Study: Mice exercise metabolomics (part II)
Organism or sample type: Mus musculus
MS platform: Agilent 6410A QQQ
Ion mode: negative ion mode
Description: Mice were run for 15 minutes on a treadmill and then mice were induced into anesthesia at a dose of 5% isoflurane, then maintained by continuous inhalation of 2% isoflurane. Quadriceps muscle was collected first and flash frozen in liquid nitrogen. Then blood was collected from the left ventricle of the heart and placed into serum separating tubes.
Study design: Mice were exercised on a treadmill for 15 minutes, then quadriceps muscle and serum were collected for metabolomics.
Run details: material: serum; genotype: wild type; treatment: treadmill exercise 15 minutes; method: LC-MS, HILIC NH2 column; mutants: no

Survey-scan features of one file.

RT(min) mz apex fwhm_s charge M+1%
0.58 172.959 4.6e3 33 - -
0.68 207.080 1.3e4 5 - -
0.77 955.973 3.0e4 62 - -
0.88 232.927 5.1e3 44 - -
1.07 247.043 1.4e4 50 - -
1.07 232.925 5.0e3 9 - -
1.10 249.039 6.2e3 38 - -
1.30 248.974 6.2e3 54 - -
1.37 172.960 4.8e3 51 - -
1.40 208.936 8.2e3 47 - -
1.45 249.038 6.0e3 13 - -
1.53 207.071 1.3e4 66 - -
1.53 675.483 8.2e3 6 - -
1.53 701.510 5.0e3 4 - -
1.58 600.513 5.9e4 8 1 41
1.58 699.519 1.2e4 9 1 52
1.58 564.537 1.1e4 8 1 35
1.58 651.517 5.3e3 8 1 37
1.58 725.533 5.1e3 9 1 48
1.58 598.499 5.0e3 9 - -
1.58 572.484 4.1e3 9 1 44
1.60 624.558 3.3e4 7 - -
1.60 653.532 7.1e3 8 1 46
1.60 627.522 6.0e3 6 1 49
1.60 435.289 5.5e3 6 1 23
1.62 336.328 2.8e4 8 1 23
1.62 59.016 2.2e4 8 - -
1.62 396.349 1.3e4 7 1 29
1.62 242.178 7.4e3 9 1 22
1.62 157.125 7.2e3 11 1 13
1.62 372.305 6.6e3 10 1 29
1.62 585.345 6.4e3 7 1 40
1.63 417.323 2.0e4 7 1 26
1.63 426.360 1.4e4 7 1 29
1.65 412.342 4.3e3 8 - -
1.67 389.292 8.2e3 7 1 31
1.68 864.577 2.8e5 5 1 54
1.68 840.557 1.1e5 4 1 49
1.68 892.603 2.4e4 5 1 50
1.68 844.577 1.6e4 4 1 29
1.68 890.587 1.5e4 6 1 50
1.68 850.565 1.2e4 5 1 52
1.68 888.574 9.0e3 5 1 58
1.68 848.584 6.2e3 5 1 54
1.68 846.603 4.9e3 4 - -
1.68 878.589 4.6e3 6 1 63
1.68 826.552 4.4e3 6 - -
1.68 393.278 4.2e3 9 - -
1.70 818.583 5.4e4 4 1 45
1.70 816.565 4.7e4 4 - -
1.70 792.557 2.5e4 5 - -
1.70 790.553 2.3e4 5 - -
1.70 862.559 1.1e4 5 1 55
1.70 836.546 7.9e3 6 1 47
1.70 764.541 5.7e3 5 - -
1.70 814.547 5.7e3 5 - -
1.70 804.568 5.1e3 6 1 33
1.75 530.302 6.9e3 10 1 34
1.75 554.345 6.7e3 12 1 36
1.75 556.327 6.2e3 11 1 34
1.77 175.045 2.0e4 68 - -
1.77 844.561 6.1e3 6 - -
1.83 247.043 1.1e4 9 1 15
1.85 966.001 8.1e3 27 - -
1.88 242.176 7.7e3 17 - -
1.88 372.304 7.4e3 14 1 34
1.88 412.343 4.3e3 21 1 33
1.90 762.519 5.7e3 6 - -
1.95 862.562 9.8e3 13 1 50
1.95 888.575 8.4e3 12 1 59
1.95 765.557 5.4e3 13 - -
1.95 788.538 4.5e3 14 - -
1.95 598.500 4.4e3 16 - -
1.97 864.577 2.9e5 11 1 50
1.97 840.561 1.1e5 12 1 51
1.97 818.586 7.7e4 12 1 48
1.97 600.513 7.0e4 15 1 41
1.97 816.568 4.8e4 12 1 49
1.97 792.565 3.3e4 12 1 44
1.97 892.605 3.2e4 11 1 51
1.97 790.559 3.0e4 12 1 50
1.97 843.558 2.4e4 16 - -
1.97 844.587 2.0e4 12 - -
1.97 396.348 1.6e4 15 1 29
1.97 850.567 1.6e4 13 1 50
1.97 890.588 1.4e4 11 1 53
1.97 789.609 1.4e4 10 - -
1.97 846.611 9.2e3 12 1 54
1.97 845.603 9.1e3 8 - -
1.97 804.571 7.5e3 13 1 56
1.97 766.530 7.5e3 15 1 49
1.97 848.591 7.2e3 12 1 53
1.97 764.541 7.0e3 12 - -
1.97 826.559 5.0e3 12 - -
1.97 761.580 4.2e3 11 - -
1.97 309.223 4.2e3 11 1 25
1.98 699.519 1.8e4 13 1 53
1.98 426.359 1.4e4 18 1 29
1.98 701.531 8.2e3 13 1 39
1.98 651.521 7.1e3 13 - -
1.98 725.534 7.0e3 13 1 58
1.98 703.548 6.9e3 14 - -
1.98 727.552 6.4e3 13 1 52
1.98 677.528 6.1e3 13 1 50
1.98 878.590 6.0e3 12 1 49
1.98 814.551 5.2e3 13 1 47
1.98 871.661 5.1e3 7 - -
1.98 610.542 5.0e3 18 1 50
1.98 680.580 4.6e3 12 - -
1.98 622.542 4.5e3 15 - -
1.98 708.648 4.5e3 13 - -
1.98 646.614 4.1e3 13 1 56
2.00 624.558 6.6e4 15 1 44
2.00 564.536 3.4e4 12 1 42
2.00 59.015 2.9e4 17 1 3
2.00 417.322 2.1e4 17 1 26
2.00 255.233 2.0e4 15 1 19
2.00 653.535 1.6e4 14 1 43
2.00 627.524 1.2e4 14 1 49
2.00 836.546 1.0e4 15 1 53
2.00 706.634 8.6e3 15 1 52
2.00 682.589 8.4e3 15 1 65
2.00 880.577 8.1e3 11 1 50
2.00 281.249 8.0e3 11 1 20
2.00 679.549 7.6e3 10 - -
2.00 826.673 5.2e3 10 1 55
2.00 655.542 4.9e3 11 - -
2.00 585.344 4.1e3 17 1 38
2.02 283.265 1.1e4 21 1 20
2.02 389.291 8.5e3 18 - -
2.03 336.328 1.1e5 13 1 25
2.10 445.188 6.2e3 28 - -
2.42 955.973 5.3e4 19 1 20
2.42 996.011 1.1e4 30 1 27
2.43 119.036 5.0e3 22 1 10
2.47 235.181 7.4e3 6 - -
2.48 843.551 1.6e4 6 - -
2.50 121.041 1.2e4 30 1 10
2.50 795.554 8.4e3 7 1 69
2.50 798.640 5.2e3 5 - -
2.52 864.576 1.9e5 5 1 50
2.52 818.585 5.9e4 4 1 49
2.52 816.563 4.4e4 5 1 44
2.52 554.344 2.7e4 6 1 31
2.52 804.560 1.8e4 7 1 51
2.52 892.604 1.6e4 5 1 53
2.52 530.300 1.3e4 5 1 28
2.52 556.326 1.1e4 5 1 28
2.52 626.345 1.0e4 5 1 37
2.52 850.566 8.6e3 5 1 57
2.52 264.159 8.3e3 6 1 21
2.52 890.589 8.2e3 5 1 55
2.52 846.630 8.1e3 7 1 56
2.52 582.374 7.0e3 5 1 33
2.52 871.687 6.1e3 5 1 49
2.52 863.561 5.7e3 3 - -
2.52 888.575 5.2e3 5 1 56
2.52 780.560 4.8e3 8 1 36
2.52 803.568 4.6e3 8 - -
2.53 834.515 1.0e4 6 1 58
2.55 836.523 6.4e4 6 1 55
2.55 838.537 4.5e4 6 1 47
2.57 790.540 1.3e6 7 1 48
2.57 774.543 2.6e5 7 1 47
2.57 772.528 1.6e5 7 1 49
2.57 770.516 2.0e4 6 1 52
2.57 810.507 1.2e4 5 1 53
2.57 812.522 1.2e4 7 1 48
2.58 762.509 1.0e6 7 1 48
2.58 746.513 5.7e5 6 1 45
2.58 788.523 3.1e5 7 1 46
2.58 786.508 1.5e5 6 1 48
2.58 766.538 1.3e5 7 1 45
2.58 760.510 4.1e4 6 1 47
2.58 784.492 9.7e3 5 1 46
2.58 327.232 9.6e3 8 1 21
2.60 738.508 4.4e4 6 1 44
2.60 722.512 3.4e4 7 1 44
2.60 742.539 2.8e4 8 1 45
2.60 726.543 2.1e4 7 1 44
2.60 740.521 1.5e4 7 1 38
2.60 744.548 1.0e4 9 1 43
2.60 734.482 7.5e3 6 1 53
2.60 736.503 5.8e3 7 1 49
2.62 700.528 1.7e4 8 1 41
2.62 714.510 1.3e4 8 1 47
2.62 716.522 1.1e4 8 1 40
2.62 728.557 1.0e4 10 1 46
2.62 698.512 5.8e3 7 1 53
2.78 817.596 4.4e3 4 - -
2.80 765.604 1.1e4 12 - -
2.82 737.593 2.5e4 10 1 49
2.82 789.609 1.2e4 7 - -
2.82 750.565 4.3e3 8 - -
2.82 866.549 4.3e3 4 - -
2.82 867.541 4.1e3 5 - -
2.83 723.570 8.5e3 9 1 46
2.83 735.576 8.2e3 9 1 49
2.83 761.588 7.3e3 8 - -
2.83 709.561 7.1e3 10 1 50
